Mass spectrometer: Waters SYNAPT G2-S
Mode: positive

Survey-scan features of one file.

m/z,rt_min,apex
240.999,4.90,4.2e2
276.997,4.90,3.4e2
259.025,4.91,1.0e3
407.147,4.91,6.6e2
295.007,4.91,6.2e2
211.915,4.91,5.1e2
354.027,4.91,4.6e2
199.995,4.91,4.6e2
257.055,4.91,4.4e2
130.965,4.91,4.4e2
157.964,4.93,8.5e2
257.095,4.93,6.4e2
303.134,4.93,6.2e2
145.975,4.93,4.5e2
124.990,4.93,4.1e2
291.048,4.93,3.6e2
114.996,4.95,1.6e3
417.240,4.95,1.2e3
249.989,4.95,6.8e2
232.970,4.95,6.5e2
380.975,4.95,4.1e2
155.031,4.95,3.6e2
393.168,4.96,1.7e3
273.128,4.96,8.6e2
169.059,4.96,6.9e2
272.053,4.96,6.1e2
401.098,4.96,4.8e2
178.983,4.96,3.6e2
233.058,4.98,1.1e3
417.133,4.98,8.4e2
141.030,4.98,6.1e2
134.994,4.98,5.7e2
355.029,4.98,4.3e2
369.941,4.98,4.2e2
271.113,5.00,1.4e3
191.048,5.00,8.9e2
268.067,5.00,8.3e2
251.997,5.00,6.1e2
183.010,5.00,5.9e2
286.087,5.00,5.7e2
145.966,5.00,5.3e2
171.149,5.00,4.3e2
100.991,5.00,4.3e2
230.002,5.00,3.3e2
176.039,5.02,1.5e3
174.990,5.02,1.5e3
211.004,5.02,1.0e3
147.980,5.02,6.4e2
292.022,5.02,4.6e2
143.949,5.02,4.5e2
303.021,5.03,9.4e2
212.032,5.03,7.8e2
156.958,5.03,7.7e2
145.015,5.03,5.6e2
348.067,5.03,5.3e2
236.922,5.03,4.7e2
144.033,5.03,4.3e2
233.049,5.05,4.2e3
303.138,5.05,1.5e3
259.076,5.05,8.4e2
302.076,5.05,8.3e2
419.147,5.05,7.6e2
270.190,5.05,6.9e2
144.020,5.05,6.8e2
340.060,5.05,6.2e2
235.048,5.05,6.0e2
302.119,5.05,5.7e2
139.024,5.05,5.1e2
185.039,5.05,4.4e2
302.126,5.07,1.1e3
125.017,5.07,1.1e3
259.023,5.07,9.4e2
368.979,5.07,8.2e2
168.974,5.07,7.5e2
234.018,5.07,6.8e2
178.035,5.07,6.6e2
120.074,5.07,5.7e2
241.956,5.07,5.3e2
133.073,5.07,4.9e2
201.990,5.07,4.7e2
243.082,5.07,4.6e2
107.007,5.07,4.3e2
238.010,5.10,8.2e2
190.999,5.10,6.5e2
169.965,5.10,6.1e2
239.104,5.10,6.1e2
137.008,5.10,5.6e2
167.018,5.10,4.5e2
421.163,5.11,2.5e3
378.178,5.11,9.8e2
384.950,5.11,6.8e2
182.972,5.11,5.7e2
241.020,5.11,5.5e2
327.063,5.11,5.4e2
285.090,5.11,5.2e2
185.960,5.11,5.1e2
331.097,5.11,4.7e2
241.002,5.11,4.7e2
231.017,5.11,4.4e2
284.942,5.11,4.1e2
113.018,5.11,3.9e2
299.108,5.11,3.7e2
252.001,5.13,7.7e2
327.012,5.13,4.6e2
133.034,5.15,1.9e3
319.024,5.15,1.6e3
235.038,5.15,1.0e3
333.116,5.15,7.0e2
318.031,5.15,4.3e2
235.167,5.15,4.1e2
156.065,5.15,3.7e2
184.989,5.15,3.7e2
405.131,5.16,9.9e2
604.781,5.16,9.1e2
308.956,5.16,7.5e2
137.050,5.16,6.8e2
226.979,5.16,6.0e2
128.986,5.16,4.9e2
141.039,5.16,4.5e2
133.926,5.16,4.3e2
571.279,5.18,1.7e3
171.112,5.18,1.3e3
278.991,5.18,9.2e2
132.025,5.18,9.2e2
465.147,5.18,7.3e2
154.980,5.18,6.5e2
256.979,5.18,5.9e2
266.076,5.18,3.4e2
139.075,5.20,1.5e3
354.017,5.20,1.3e3
149.023,5.20,7.6e2
123.020,5.20,7.2e2
229.011,5.20,5.9e2
278.998,5.20,5.4e2
133.006,5.20,5.0e2
326.073,5.20,4.5e2
284.046,5.20,3.7e2
144.080,5.22,2.8e3
118.064,5.22,2.0e3
156.018,5.22,7.7e2
203.969,5.22,6.8e2
355.026,5.22,6.4e2
369.938,5.22,4.3e2
298.094,5.23,5.6e3
249.053,5.23,2.3e3
602.289,5.23,1.2e3
170.059,5.23,1.1e3
342.111,5.23,9.6e2
134.994,5.23,5.7e2
204.096,5.23,5.5e2
143.072,5.23,5.1e2
302.122,5.23,5.0e2
139.041,5.23,4.6e2
203.022,5.23,4.5e2
199.017,5.23,4.5e2
327.016,5.23,4.3e2
163.042,5.23,4.1e2
142.064,5.23,3.8e2
458.919,5.25,1.2e3
235.995,5.25,9.3e2
209.078,5.25,9.1e2
116.070,5.25,7.2e2
139.978,5.25,6.7e2
139.955,5.25,3.9e2
421.053,5.27,1.4e3
361.142,5.27,1.3e3
184.945,5.27,6.2e2
260.954,5.27,6.0e2
273.128,5.28,9.0e2
295.009,5.28,6.2e2
277.103,5.28,5.0e2
249.091,5.28,4.9e2
196.055,5.28,3.4e2
458.896,5.30,2.1e3
236.014,5.30,9.6e2
413.260,5.30,8.9e2
291.042,5.30,8.6e2
211.002,5.30,8.0e2
130.965,5.30,6.7e2
173.960,5.30,6.2e2
286.085,5.30,6.1e2
190.010,5.30,6.1e2
266.998,5.30,6.0e2
272.993,5.30,5.9e2
377.139,5.30,4.6e2
140.037,5.30,3.9e2
189.033,5.32,2.4e3
257.098,5.32,8.5e2
139.022,5.32,5.2e2
178.009,5.32,4.7e2
170.096,5.32,4.4e2
152.902,5.32,4.3e2
325.068,5.34,3.0e3
296.015,5.34,1.2e3
427.441,5.34,1.1e3
393.149,5.34,8.5e2
427.645,5.34,8.4e2
244.058,5.34,8.2e2
222.943,5.34,7.7e2
157.016,5.34,7.0e2
